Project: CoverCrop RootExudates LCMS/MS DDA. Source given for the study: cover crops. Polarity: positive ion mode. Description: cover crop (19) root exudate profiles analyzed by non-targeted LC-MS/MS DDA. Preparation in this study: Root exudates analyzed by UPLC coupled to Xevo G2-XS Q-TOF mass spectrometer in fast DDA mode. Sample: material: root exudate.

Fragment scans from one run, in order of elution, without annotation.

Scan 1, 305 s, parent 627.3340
strong (>30%): 184.076
medium (5-30%): 127.032 144.051 149.029 213.163 278.084 321.233 374.117 385.216 391.117 391.192 395.350 431.110 455.319 464.311 465.216 476.054 487.252 533.268 540.179 548.233 568.053 568.235 583.022 591.179 596.271 606.596 612.924

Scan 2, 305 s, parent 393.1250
strong (>30%): 215.053 273.087 273.102 289.103 289.117
medium (5-30%): 148.044 149.033 156.094 157.056 169.051 169.092 188.113 207.069 216.057 219.086 219.104 229.050 248.043 262.111 267.120 274.122 277.141 290.118 305.169 317.108 330.082 331.169 335.119

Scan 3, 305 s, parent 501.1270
strong (>30%): 207.067 388.145
medium (5-30%): 149.020 150.024 159.141 167.032 181.127 189.049 193.110 204.979 204.989 231.025 241.081 244.197 263.021 263.040 265.109 308.179 317.040 333.188 335.040 358.150 361.024 428.044 428.061 437.072 484.117 501.128

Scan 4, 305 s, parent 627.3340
strong (>30%): 184.074
medium (5-30%): 72.088 126.109 149.021 149.037 205.080 219.102 265.096 279.183 335.177 395.144 409.190 415.284 426.127 429.278 455.349 488.108 488.185 506.277 517.154 537.423 538.246 565.386 592.202 609.363 610.296
weak (<5%): 303.003 588.061

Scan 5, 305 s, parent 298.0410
strong (>30%): 252.066
medium (5-30%): 224.069 251.057 253.071
weak (<5%): 196.076

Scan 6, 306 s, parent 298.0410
strong (>30%): 252.066
medium (5-30%): 224.071 251.060 253.068
weak (<5%): 196.076

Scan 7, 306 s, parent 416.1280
strong (>30%): 149.024 207.066
medium (5-30%): 157.051 167.035 208.066 265.115
weak (<5%): 129.056 150.026 208.079 258.990 265.104

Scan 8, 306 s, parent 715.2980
strong (>30%): 526.190 715.288
medium (5-30%): 146.054 172.064 203.106 242.077 259.020 265.113 283.144 294.022 329.121 347.110 374.140 378.204 391.042 433.057 518.163 563.041 598.112 621.283 634.760 640.169 651.402 669.330 688.094 693.349 698.266 707.706

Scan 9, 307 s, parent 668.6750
strong (>30%): 86.095 157.102 207.069 219.100 251.064 265.106 283.037 287.058 301.103 314.158 338.140 341.049 348.163 382.181 388.124 400.251 449.018 451.155 460.164 562.644 565.297 650.218 651.268

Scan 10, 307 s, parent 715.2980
strong (>30%): 134.113 211.126 220.145 265.106 265.116 366.197 383.170 390.039 416.168 435.070 467.705 470.245 476.326 481.094 526.191 527.205 555.226 574.247 608.155 609.213 623.335 657.228 662.999 673.367 697.377 701.684
medium (5-30%): 356.178 408.061

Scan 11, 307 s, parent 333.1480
strong (>30%): 204.983
medium (5-30%): 87.045 105.039 116.041 130.079 149.023 149.033 149.066 151.038 160.992 162.092 178.007 181.105 188.999 189.009 194.097 199.145 207.083 216.997 220.099 229.018 235.066 239.152 246.222 259.151 272.074 293.187 316.186

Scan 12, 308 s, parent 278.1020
strong (>30%): 201.047
medium (5-30%): 173.052
weak (<5%): 107.085 149.029 171.035 173.062

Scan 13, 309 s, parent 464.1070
strong (>30%): 149.023 204.982 206.021 207.067 265.106
medium (5-30%): 149.034 167.033 167.995 177.003 197.018 204.991 205.985 206.033 208.074 226.041 235.043 235.053 263.020 263.037 264.065 281.035 352.993 363.036 364.048 371.011 411.037 412.047 429.052

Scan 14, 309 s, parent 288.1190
strong (>30%): 195.092
medium (5-30%): 92.050 196.096 206.156
weak (<5%): 159.113

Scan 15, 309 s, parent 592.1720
strong (>30%): 133.086 149.020 167.036 207.064 207.077 368.970
medium (5-30%): 87.046 89.063 99.081 208.065 225.072 278.995 291.026 337.042 341.253 361.034 409.224 410.225 427.009 427.023 445.012 445.027 447.007 469.105 493.167 547.809 575.273 575.296

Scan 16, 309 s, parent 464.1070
strong (>30%): 149.023 204.983 206.021 207.066 264.065
medium (5-30%): 150.034 167.032 194.122 197.018 205.989 206.038 208.071 235.039 235.050 263.014 263.027 265.099 265.113 281.033 352.990 353.000 353.995 363.038 411.036 411.054 425.228 429.045 429.061

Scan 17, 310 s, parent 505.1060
strong (>30%): 86.060 115.083 115.091 147.054 149.025 202.076 207.067 300.018 333.251 347.081 385.067 389.026 416.083 416.096 434.099
medium (5-30%): 174.165 193.058 244.051 251.010 287.100 296.153 332.155 357.053 366.270 374.089 391.053 445.213 469.753

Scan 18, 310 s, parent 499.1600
strong (>30%): 353.121 353.139
medium (5-30%): 122.073 149.026 167.035 169.051 183.120 185.083 207.069 213.046 217.078 219.077 245.150 247.132 258.116 260.057 283.140 297.299 298.301 319.276 354.122 388.101 437.216 455.992 481.202 482.305 482.662 491.041

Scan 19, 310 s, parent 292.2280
strong (>30%): 122.097 136.119 167.010 192.106 194.162 210.181 210.192 210.999
medium (5-30%): 105.036 107.084 119.088 120.080 125.041 131.090 135.118 135.125 139.015 149.027 149.136 151.111 189.120 192.079 192.169 204.172 220.139 224.068 225.079 262.247

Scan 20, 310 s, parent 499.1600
strong (>30%): 151.046 249.057 297.294 304.740 335.118 353.119 380.184
medium (5-30%): 100.086 163.123 171.129 190.131 200.066 208.069 221.128 291.714 299.141 300.174 305.119 325.172 339.150 347.087 384.258 396.255 397.260 413.030 441.245 465.814 473.810

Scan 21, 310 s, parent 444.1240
strong (>30%): 116.107 123.033 155.136 179.039 192.096 192.170 201.131 203.109 208.969 213.123 215.152 231.141 261.133 281.129 299.068 344.186 345.122 363.167 372.172 386.050 387.110 413.114 415.086 420.245 426.102 426.310 436.321 439.362

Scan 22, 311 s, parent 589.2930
strong (>30%): 207.067 285.076 357.017 357.037 455.094
medium (5-30%): 89.025 89.061 127.077 149.025 217.161 241.148 273.168 304.252 305.112 315.129 365.125 371.138 410.112 415.060 426.282 434.135 477.242 481.281 528.206 572.225 573.151 573.777 575.079

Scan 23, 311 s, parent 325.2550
strong (>30%): 97.068 204.990 208.165 208.174 208.183 221.088 226.176 243.122 261.204 311.202
medium (5-30%): 69.071 84.046 121.063 126.075 131.057 152.115 167.072 208.998 209.161 215.091 224.097 225.076 226.048 243.136 244.127 307.115 307.162 309.171

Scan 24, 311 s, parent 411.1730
strong (>30%): 151.036 157.052 193.164 207.064 237.003 237.077 249.146 249.163 250.155 270.116 330.105 354.080 393.275 411.178
medium (5-30%): 99.004 140.080 145.008 197.110 215.088 237.088 255.197 267.703 347.238 350.233 353.089 370.097 371.184 393.202

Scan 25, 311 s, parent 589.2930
strong (>30%): 133.088 149.025 207.067 285.074 357.024 357.062
medium (5-30%): 134.083 165.077 203.995 306.095 310.261 314.803 325.243 356.224 358.012 358.034 373.144 375.031 388.123 455.091 462.284 473.060 510.255 513.158 515.253 531.133 557.073 581.753

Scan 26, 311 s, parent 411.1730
strong (>30%): 249.146 330.098
medium (5-30%): 114.095 119.092 149.030 154.066 157.053 184.082 197.048 198.051 215.091 230.230 250.148 255.086 261.112 263.152 266.177 266.201 267.125 268.157 281.073 292.045 313.063 323.238 324.066 330.082 336.137 365.213

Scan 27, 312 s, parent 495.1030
strong (>30%): 149.024 204.991 207.063 263.019 265.112 478.328
medium (5-30%): 117.080 141.053 147.933 151.038 151.074 152.107 156.073 156.145 191.048 264.105 266.154 268.209 307.216 328.057 404.212 414.165 437.079 439.834 442.255 454.348 457.238 477.129

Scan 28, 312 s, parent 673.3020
strong (>30%): 97.034 121.083 148.119 246.145 281.124 297.109 322.141 334.107 365.102 391.980 394.061 404.130 422.111 460.244 509.112 514.144 531.752 546.908 554.269 565.804 612.909 623.167 625.173 631.321 632.296 637.922 656.276 665.287

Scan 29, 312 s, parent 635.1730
strong (>30%): 505.126 617.180
medium (5-30%): 115.088 141.093 192.107 227.154 305.105 353.062 353.090 357.056 389.040 416.082 430.796 476.101 506.129 530.964 538.217 617.385 618.179 619.402
weak (<5%): 104.109 118.033 133.083 235.157 391.051 417.099 502.773 559.817

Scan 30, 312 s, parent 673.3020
strong (>30%): 673.312
weak (<5%): 209.077 225.130 274.155 282.140 331.096 336.217 383.303 393.143 460.356 486.207 497.118 508.164 509.134 522.232 532.204 538.329 554.935 557.275 585.225 613.278 619.323 651.324 652.329 655.305 656.221 664.925 665.849

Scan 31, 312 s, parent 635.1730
strong (>30%): 305.094 305.108 353.069 505.130 617.182
medium (5-30%): 115.079 115.091 129.057 133.088 133.097 216.133 241.158 257.054 265.107 306.107 338.027 358.072 359.079 385.062 393.301 416.074 416.085 417.098 547.323 548.301 575.373 605.298 619.392

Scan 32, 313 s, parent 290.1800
strong (>30%): 105.071 123.084 132.079 149.108 188.150 259.126 272.196
medium (5-30%): 97.042 119.095 127.072 133.029 134.062 134.110 138.105 145.106 149.091 163.088 166.084 169.105 186.130 189.152 190.130 190.162 198.139 208.217 209.011 233.144 272.209

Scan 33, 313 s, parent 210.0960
strong (>30%): 195.105
medium (5-30%): 83.050 105.078 155.092 167.071 196.110
weak (<5%): 79.056 93.071 94.066 95.046 105.071 117.074 119.089 121.949 130.076 133.110 152.061 165.076 167.065 167.084 180.089 182.076 182.099 182.165 193.068 193.084 194.103 196.097

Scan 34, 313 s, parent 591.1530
strong (>30%): 285.076
medium (5-30%): 207.072 286.079
weak (<5%): 133.091 178.125 323.147 336.140 341.254 386.659 559.768

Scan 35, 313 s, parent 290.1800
strong (>30%): 79.055 128.069 131.088 143.081 150.129 188.143 188.151 189.152 192.118 193.129 198.133 206.094 244.101 272.197 272.206
medium (5-30%): 67.056 91.063 107.091 108.081 119.093 132.083 132.088 177.112 189.142 206.051 208.132 211.128 231.862

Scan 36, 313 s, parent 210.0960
strong (>30%): 195.107
medium (5-30%): 91.052 122.042 141.065 181.094 194.092 196.108 208.119
weak (<5%): 56.965 68.997 93.032 105.074 123.117 130.068 134.097 137.036 147.078 148.079 150.090 151.035 155.050 178.075 180.080 183.076 183.123 191.036 207.105 208.107

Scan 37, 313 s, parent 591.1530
strong (>30%): 285.077
medium (5-30%): 207.072 286.082
weak (<5%): 98.101 101.023 167.034 175.097 191.157 192.140 207.060 219.105 267.128 285.053 303.077 331.089 352.986 409.098 444.245 464.222 475.102 485.130 487.098 505.057 510.108 527.237 562.792 568.900 582.420

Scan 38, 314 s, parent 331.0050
strong (>30%): 162.083 167.033 191.038 243.068 271.061 275.101 285.079 299.053 316.061
medium (5-30%): 98.024 98.096 121.066 132.111 161.110 166.032 168.074 240.196 242.055 249.157 250.193 254.061 268.186 270.051 278.049 283.066 284.035 300.063 313.064

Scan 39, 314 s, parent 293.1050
strong (>30%): 210.999
medium (5-30%): 84.961 87.060 91.056 105.068 107.081 107.089 109.102 122.102 124.042 133.066 137.079 138.128 139.129 149.097 151.082 151.138 160.020 163.117 164.054 167.001 167.014 177.129 179.143 180.108 204.072 224.080 276.172

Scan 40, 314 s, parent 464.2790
strong (>30%): 150.035 168.074 201.100 202.136 204.975 207.064 229.040 237.084 261.959 262.161 266.254 285.029 291.147 320.056 324.766 334.268 338.726 345.056 360.036 360.151 360.218 361.210 376.136 392.047 412.042 430.069 434.771 448.184

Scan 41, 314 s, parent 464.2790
strong (>30%): 114.093 149.028 166.119 193.049 193.060 220.140 229.041 237.073 247.049 248.167 251.089 252.013 255.220 257.096 261.963 272.264 291.193 308.178 321.156 341.062 347.193 353.005 367.201 384.079 404.212 406.272 446.199 446.236

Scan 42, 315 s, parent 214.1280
strong (>30%): 185.120 198.128 199.133 199.141
medium (5-30%): 98.071 168.079 170.095 171.101 171.110 172.115 172.122 184.113 186.122 200.131 214.128
weak (<5%): 87.025 87.030 111.046 111.999 115.020 129.069 130.025 130.071 133.071 145.090 171.091 178.017 204.977

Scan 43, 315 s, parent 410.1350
strong (>30%): 328.079 328.092
medium (5-30%): 114.093 121.033 147.117 148.046 148.132 149.023 149.034 165.032 167.044 208.083 264.100 283.092 286.072 308.121 329.088 360.145 392.212
weak (<5%): 91.058 221.089 270.045 276.089 283.080 284.116 286.175 329.188 393.188

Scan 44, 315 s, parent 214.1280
strong (>30%): 171.104 185.119 198.127
medium (5-30%): 111.048 120.026 157.090 168.077 168.087 184.113 198.140 199.133 199.141
weak (<5%): 74.104 90.909 103.057 105.069 115.060 127.053 129.075 131.928 151.121 159.083 172.106 182.105 184.062 200.054 200.126 200.146

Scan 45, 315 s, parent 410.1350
strong (>30%): 328.080 329.089
medium (5-30%): 104.111 137.076 141.069 147.120 149.026 150.024 150.031 191.118 204.980 207.063 223.068 229.130 234.061 272.217 282.079 282.091 284.087 323.159 328.100 328.169 329.138 329.173 344.184 350.173 360.147 392.188

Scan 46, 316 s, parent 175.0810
strong (>30%): 91.055 119.085
medium (5-30%): 65.040 77.041 79.059 89.038 92.055 103.054 105.071 107.048 107.085 115.051 115.060 116.051 116.067 117.069 118.077 128.064 128.073 129.069 130.060 132.075 133.102 141.071 145.100 148.084 150.054
weak (<5%): 93.071

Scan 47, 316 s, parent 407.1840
strong (>30%): 347.194
medium (5-30%): 175.115 296.183 345.187 346.185 346.198 370.311 389.234 407.190
weak (<5%): 114.097 129.046 147.119 154.100 167.028 189.017 193.118 207.064 233.051 237.003 268.135 275.170 277.104 299.054 321.111 326.149 327.042 361.163 389.264

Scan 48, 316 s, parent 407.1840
strong (>30%): 347.191
medium (5-30%): 284.223 292.132 345.189 346.190 360.082 360.101 361.096
weak (<5%): 83.090 122.066 149.022 160.122 193.093 205.091 205.126 220.154 222.128 242.082 271.204 324.053 326.140 328.060 331.082 344.198 362.178 377.210 389.185 390.186

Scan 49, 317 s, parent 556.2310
strong (>30%): 415.234
medium (5-30%): 171.101 227.130 416.236
weak (<5%): 125.092 125.104 207.072 245.136 397.233 556.224

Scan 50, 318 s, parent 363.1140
strong (>30%): 247.060 305.101
medium (5-30%): 59.052 84.958 107.086 119.039 120.044 127.134 157.087 182.051 189.028 207.037 208.085 210.151 219.102 248.065 263.089 263.177 275.096 275.147 275.165 281.096 282.137 283.244 305.088 314.381 323.150 345.170

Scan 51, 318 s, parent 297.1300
strong (>30%): 252.067
medium (5-30%): 60.042 95.088 110.066 130.054 139.127 144.112 145.003 154.969 162.066 176.051 192.120 197.055 200.151 211.064 215.081 216.136 223.136 224.075 238.119 242.088 242.129 251.062 253.198 256.109 256.131 257.042 270.003
